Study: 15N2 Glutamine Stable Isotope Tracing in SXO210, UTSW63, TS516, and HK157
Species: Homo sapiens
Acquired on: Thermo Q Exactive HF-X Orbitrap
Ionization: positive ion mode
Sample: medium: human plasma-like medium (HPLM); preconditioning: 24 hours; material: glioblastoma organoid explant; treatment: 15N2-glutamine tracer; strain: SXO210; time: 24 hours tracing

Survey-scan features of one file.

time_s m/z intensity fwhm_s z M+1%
66 119.085 1.4e7 6 - -
66 663.451 9.7e6 5 1 41
66 172.133 7.9e6 6 - -
66 109.101 6.7e6 5 - -
66 170.117 5.2e6 6 - -
66 135.080 3.6e6 6 - -
66 313.142 3.3e6 3 - -
66 107.085 3.1e6 6 - -
66 153.091 2.8e6 5 - -
66 337.328 2.0e6 6 - -
66 281.137 2.0e6 7 - -
66 227.183 1.9e6 5 - -
66 214.179 1.9e6 6 - -
67 415.210 4.9e7 6 1 22
67 228.195 2.6e7 10 1 10
67 432.237 1.6e7 6 1 22
67 352.320 9.9e6 7 1 21
67 354.335 5.1e6 6 1 22
67 296.257 4.6e6 8 1 22
67 399.249 3.4e6 7 1 22
67 242.210 3.2e6 6 - -
67 400.304 3.0e6 8 1 28
67 488.356 2.9e6 8 1 26
67 118.065 2.4e6 7 - -
67 356.278 2.3e6 7 - -
67 576.409 2.1e6 8 1 24
68 376.258 8.8e6 8 1 22
68 444.330 3.4e6 8 1 28
68 393.284 3.3e6 8 1 21
68 453.165 2.2e6 6 - -
68 532.382 2.2e6 9 - -
68 267.171 1.9e6 7 - -
68 225.246 1.6e6 15 - -
68 294.241 1.6e6 7 - -
69 832.582 3.3e6 12 - -
69 818.603 3.2e6 12 1 65
69 243.182 2.4e6 11 - -
69 822.634 2.3e6 14 - -
70 810.599 6.0e7 15 - -
70 808.583 2.7e7 12 1 51
70 794.603 1.9e7 15 1 53
70 806.567 1.3e7 14 1 49
70 750.541 1.1e7 24 - -
70 776.557 7.9e6 23 1 47
70 792.587 6.5e6 14 1 58
70 836.615 6.2e6 16 - -
70 780.588 4.9e6 24 1 47
70 766.536 4.5e6 22 - -
70 766.572 3.7e6 14 - -
70 774.541 3.3e6 19 1 46
70 820.619 2.7e6 15 1 66
70 485.357 1.7e6 10 - -
70 824.650 1.6e6 17 - -
72 782.568 1.0e8 15 1 43
72 753.561 1.4e7 24 - -
72 780.552 5.7e6 15 1 44
72 834.599 5.5e6 14 1 64
72 769.591 4.1e6 16 1 41
72 779.576 2.8e6 24 - -
73 184.073 5.8e6 41 - -
73 760.616 4.0e6 15 1 35
73 760.624 3.4e6 20 1 42
73 740.520 1.7e6 25 - -
74 811.602 2.8e7 14 1 48
74 782.603 2.6e6 24 1 53
74 730.535 2.4e6 16 1 46
74 86.950 2.1e6 7 - -
74 744.588 2.1e6 18 1 66
74 792.551 1.9e6 24 1 68
74 611.537 1.7e6 19 - -
75 760.584 4.5e8 20 1 44
75 758.568 6.2e7 16 1 46
75 786.599 5.5e7 15 1 43
75 732.552 5.0e7 17 1 39
75 734.568 4.7e7 22 1 41
75 788.614 4.7e7 22 1 46
75 752.557 3.1e7 25 - -
75 84.508 1.6e7 11 - -
75 796.619 1.3e7 16 1 48
75 768.552 1.2e7 23 - -
75 768.588 8.7e6 16 - -
75 84.619 6.5e6 12 - -
75 746.603 5.6e6 24 1 46
75 751.545 5.6e6 24 - -
75 778.573 5.2e6 23 - -
75 746.568 4.8e6 22 1 45
75 774.599 4.6e6 19 1 48
75 838.630 4.5e6 15 1 52
75 724.525 3.8e6 25 1 53
75 755.576 3.7e6 27 1 26
75 837.617 3.2e6 12 - -
75 798.538 2.9e6 16 1 48
75 748.525 2.5e6 20 - -
75 796.582 2.3e6 19 1 58
75 772.618 2.2e6 18 1 52
75 754.536 2.2e6 15 1 49
75 748.583 2.2e6 18 1 44
75 767.576 2.0e6 11 - -
75 804.550 2.0e6 14 1 53
75 764.519 1.8e6 19 1 56
75 772.584 1.7e6 15 1 69
75 794.567 1.7e6 17 1 55
76 706.536 1.2e7 22 1 41
76 756.551 5.2e6 16 1 44
76 837.529 3.6e6 16 1 47
76 726.542 2.6e6 23 1 39
76 718.572 2.4e6 17 1 41
77 84.508 8.4e6 22 - -
77 84.620 3.3e6 20 - -
77 767.539 2.2e6 20 - -
78 769.555 5.9e6 26 1 29
78 704.520 1.7e6 18 - -
80 718.536 1.9e6 22 1 56
81 754.572 7.7e6 24 - -
81 122.096 3.6e6 9 - -
82 744.553 2.3e6 23 - -
85 813.682 3.4e6 37 - -
85 476.305 2.0e6 15 1 20
85 520.331 1.6e6 16 1 34
86 84.509 3.7e6 8 - -
87 705.588 4.4e6 25 1 47
89 388.252 2.6e6 15 - -
90 432.278 2.2e6 16 1 24
90 814.685 1.9e6 37 - -
90 484.435 1.8e6 28 1 42
91 144.982 2.8e6 7 - -
91 502.387 2.5e6 23 1 35
91 344.227 2.4e6 15 1 23
92 731.604 3.0e7 34 1 42
92 729.588 7.8e6 34 1 42
92 504.403 5.7e6 24 1 33
93 482.419 6.7e6 23 1 30
93 478.387 5.5e6 28 1 34
94 480.403 3.3e6 28 - -
94 300.200 2.5e6 14 - -
94 283.174 1.9e6 10 1 23
94 717.588 1.9e6 42 1 49
95 703.573 4.5e7 34 1 37
98 239.148 5.5e6 11 1 11
99 454.388 9.1e7 27 1 23
99 456.403 4.0e7 27 1 25
99 476.372 8.2e6 27 1 33
99 627.532 4.1e6 31 - -
99 675.541 2.6e6 33 - -
99 442.387 1.8e6 26 1 30
99 474.356 1.8e6 26 1 42
100 256.175 2.5e6 12 - -
101 836.542 2.9e6 29 1 39
101 440.372 2.2e6 28 - -
101 114.091 2.2e6 11 - -
102 88.075 3.0e6 51 - -
102 812.541 2.4e6 33 1 53
102 838.558 1.8e6 27 1 60
103 195.122 2.5e7 9 1 6
103 452.372 2.1e7 28 1 26
103 212.148 2.8e6 10 - -
103 605.548 1.7e6 31 1 47
104 428.372 4.0e8 29 1 25
104 450.356 1.7e7 25 - -
104 448.341 1.1e7 27 1 28
106 217.104 2.2e6 10 - -
107 138.091 1.2e7 12 1 5
107 840.573 2.3e6 26 - -
110 790.557 4.1e6 27 - -
110 814.557 2.2e6 29 - -
111 426.357 2.9e8 31 1 24
112 414.356 6.3e6 28 1 24
112 451.360 3.7e6 32 - -
114 424.341 2.1e7 28 1 28
114 400.354 1.8e6 22 - -
114 369.299 1.7e6 22 - -
115 422.325 3.6e6 32 - -
115 705.589 2.7e6 18 - -
116 791.560 1.6e6 28 - -
117 151.096 7.5e6 3 1 8
118 160.042 7.7e6 10 - -
118 335.105 6.7e6 11 1 17
118 176.070 3.2e6 12 - -
119 168.122 5.2e6 8 - -
120 412.341 1.6e6 27 1 36
121 400.341 2.4e8 27 1 21
123 398.326 8.3e7 25 1 19
123 544.337 2.8e6 27 1 43
123 428.391 2.0e6 24 - -
124 523.357 3.8e6 24 - -
124 360.200 2.8e6 12 - -
127 396.310 3.9e6 23 1 28
128 522.354 1.5e7 25 - -
128 524.369 9.9e6 23 - -
128 520.338 2.3e6 23 1 37
128 374.316 2.0e6 16 - -
132 470.382 8.6e6 16 1 29
132 472.398 4.1e6 19 1 32
132 386.325 2.3e6 22 1 27
133 372.310 1.2e8 16 1 18
133 393.172 1.5e7 25 - -
133 124.087 6.7e6 7 1 9
133 226.179 5.8e6 8 1 12
133 86.096 4.1e6 9 - -
133 525.372 2.9e6 23 - -
134 370.294 7.6e7 12 1 18
134 496.338 6.0e7 12 1 19
134 123.055 2.5e7 3 - -
134 244.190 4.0e6 9 - -
134 494.322 2.3e6 14 1 26
134 468.367 2.2e6 14 1 27
134 464.312 1.6e6 11 - -
135 442.351 3.2e7 9 1 21
135 444.367 1.9e7 11 1 21
135 344.278 1.6e7 9 1 15
136 214.252 1.5e7 10 1 11
136 368.278 2.9e6 10 1 31
136 394.175 2.9e6 27 - -
136 502.291 2.7e6 14 - -
136 466.351 2.4e6 12 1 29
136 440.335 2.2e6 10 1 26
136 482.359 1.9e6 10 - -
136 342.263 1.8e6 10 1 21
137 123.055 6.9e8 5 1 6
137 416.335 2.3e7 8 1 16
137 414.319 9.0e6 9 1 26
137 482.322 5.0e6 11 1 24
137 466.328 3.7e6 16 1 31
137 125.071 3.4e6 7 - -
137 124.052 3.2e6 8 - -
138 80.049 3.3e6 7 - -
138 368.424 3.0e6 8 1 36
138 480.306 2.0e6 10 1 29
138 225.250 1.7e6 30 - -
140 123.055 4.9e8 5 1 8
140 360.361 2.2e7 9 1 21
140 388.304 4.0e6 10 1 20
140 150.112 4.0e6 64 - -
141 332.330 1.4e8 15 1 22
141 247.166 2.7e6 15 1 16
141 837.546 1.6e6 24 - -
143 91.054 1.6e6 7 - -
144 130.086 7.7e6 3 - -
144 836.541 2.5e6 33 - -
145 227.624 1.1e7 10 - -
145 812.541 2.8e6 34 1 52
146 840.573 1.7e6 32 1 64
148 123.055 1.1e8 10 - -
148 150.112 5.9e6 10 - -
148 814.557 2.6e6 32 1 40
151 304.299 1.5e8 22 1 19
151 148.097 4.2e7 8 1 3
151 130.086 3.1e7 10 - -
151 284.330 2.0e6 26 - -
153 186.221 2.7e6 24 1 14
156 306.305 1.8e6 21 - -
160 227.625 1.8e7 17 1 2
160 83.060 4.3e6 93 - -
160 202.179 1.8e6 65 - -
168 227.625 1.9e7 11 - -
168 88.075 4.1e6 57 - -
176 150.112 7.7e6 38 - -
176 83.060 3.8e6 17 - -
178 123.055 5.0e7 8 - -
180 134.081 2.2e6 17 - -
180 171.112 2.2e6 48 - -
180 122.081 1.8e6 88 - -
183 171.149 1.8e6 54 - -
184 86.096 8.9e6 5 1 3
184 104.107 2.0e6 5 - -
188 270.315 3.4e6 47 - -
189 88.076 4.4e6 25 - -
189 171.112 2.0e6 13 - -
190 144.982 2.9e6 42 - -
190 118.122 2.0e6 133 1 6
193 124.087 4.1e6 23 - -
196 150.112 6.6e6 21 - -
197 348.325 5.1e6 63 1 20
198 230.139 1.8e6 58 - -
204 88.076 4.2e6 6 1 4
207 123.055 3.4e7 13 1 3
210 144.982 2.2e6 21 - -
212 124.087 7.4e6 32 1 3
212 125.071 2.8e6 29 1 5
212 171.112 2.3e6 34 - -
212 79.990 2.2e6 23 - -
213 212.095 3.4e7 80 1 4
213 74.096 1.8e6 123 - -
214 88.076 4.5e6 18 - -
218 227.123 1.3e8 19 2 31
218 302.195 1.5e7 13 1 8
222 453.239 4.0e7 18 1 23
225 150.112 6.4e6 10 - -
228 320.294 9.6e6 27 1 14
228 83.060 4.3e6 22 - -
228 247.166 4.0e6 24 - -
232 150.112 1.1e7 7 - -
232 171.149 2.6e6 45 - -
236 118.086 6.1e6 5 - -
236 260.185 4.0e6 10 - -
239 118.123 1.4e7 8 - -
240 150.112 3.7e7 13 1 3
241 83.060 4.5e6 8 - -
244 118.086 8.3e6 8 - -
244 86.096 4.5e6 8 - -
245 118.123 1.3e7 8 1 3
248 86.096 5.3e6 6 - -
248 164.091 5.0e6 10 1 2
248 83.060 4.5e6 6 - -
250 118.086 7.9e6 7 - -
251 304.211 2.1e6 13 1 11
254 246.170 7.5e6 14 1 6
254 134.117 2.7e6 3 - -
254 88.076 2.5e6 42 - -
255 95.060 2.5e6 31 - -
255 171.112 2.5e6 43 - -
259 118.086 8.4e6 13 - -
259 86.096 6.4e6 3 - -
259 83.060 5.0e6 12 - -
260 136.062 2.4e6 3 - -
262 86.096 5.4e6 3 - -
265 150.112 9.3e6 7 - -
265 244.154 2.2e6 12 1 9
266 134.117 4.9e7 10 1 5
266 136.062 1.2e7 6 1 2
267 268.104 1.7e7 12 1 7
268 118.086 1.1e7 9 - -
268 83.060 5.3e6 12 - -
268 95.060 2.7e6 14 - -
269 136.062 9.5e6 10 1 3
269 114.066 7.3e6 3 - -
273 114.066 4.7e7 3 1 0
273 118.086 8.4e6 9 - -
274 150.112 6.6e6 13 - -
275 114.066 1.1e8 8 1 0
275 232.154 4.2e7 8 1 8
275 316.174 1.9e6 12 1 13
276 227.124 2.8e6 7 1 6
277 170.117 2.6e6 9 1 5
279 115.069 3.9e6 10 1 5
280 95.060 2.3e6 8 - -
282 114.066 1.1e8 9 - -
283 121.039 2.3e6 9 1 3
283 139.050 2.2e6 8 1 4
286 114.066 4.1e7 3 - -
288 95.060 3.0e6 8 - -
289 130.159 6.3e6 5 - -
289 150.112 6.0e6 6 - -
289 83.060 4.6e6 21 - -
289 124.087 2.1e6 21 - -
293 137.046 3.6e6 3 - -
295 130.159 2.4e7 6 - -
295 276.180 5.4e6 10 1 8
295 132.102 2.0e6 5 - -
297 137.046 1.3e8 3 - -
298 118.086 1.4e7 7 - -
298 132.102 3.0e6 5 - -
301 138.043 2.9e6 11 - -
302 137.046 4.3e8 11 1 5
302 130.159 4.7e7 14 1 5
302 175.002 4.1e7 13 1 2
302 295.065 1.0e7 8 1 8
302 273.083 3.7e6 8 1 9
303 159.028 4.7e7 14 1 3
304 218.138 4.8e7 10 1 6
304 137.017 1.6e6 5 - -
306 137.016 1.7e6 6 - -
307 118.086 1.5e7 11 - -
307 271.074 1.2e7 10 1 9
311 137.046 1.3e8 7 - -
312 130.159 9.4e6 8 - -
313 118.086 1.4e7 5 - -
313 150.112 6.1e6 27 - -
317 118.086 1.8e7 5 - -
317 171.112 4.0e6 27 - -
318 120.102 8.9e6 3 - -
318 150.112 7.0e6 17 - -
318 83.060 4.5e6 14 - -
318 95.060 3.9e6 30 - -
319 74.096 2.6e6 15 - -
320 120.102 1.6e7 12 1 3
320 88.076 2.3e6 54 - -
323 120.102 1.6e7 5 1 3
323 171.149 1.7e6 53 - -
326 74.096 3.2e6 6 - -
326 120.081 2.4e6 3 - -
327 95.060 3.9e6 15 - -
327 112.050 2.3e6 8 1 2
327 112.087 1.8e6 12 - -
328 262.164 2.9e6 9 - -
331 146.117 5.6e6 8 1 3
331 83.060 4.7e6 13 - -
332 166.086 2.3e7 9 1 5
332 120.081 1.3e7 8 1 4
333 258.169 3.2e6 7 1 13
335 204.176 3.0e6 5 - -
336 118.086 2.1e8 6 - -
338 204.131 2.5e6 15 - -
338 205.120 2.1e6 9 - -
339 118.062 1.7e6 10 - -
340 204.123 1.1e9 13 1 10
340 85.028 2.5e7 11 1 4
340 321.201 6.3e6 6 1 14
340 140.068 1.9e6 9 - -
340 145.049 1.7e6 11 - -
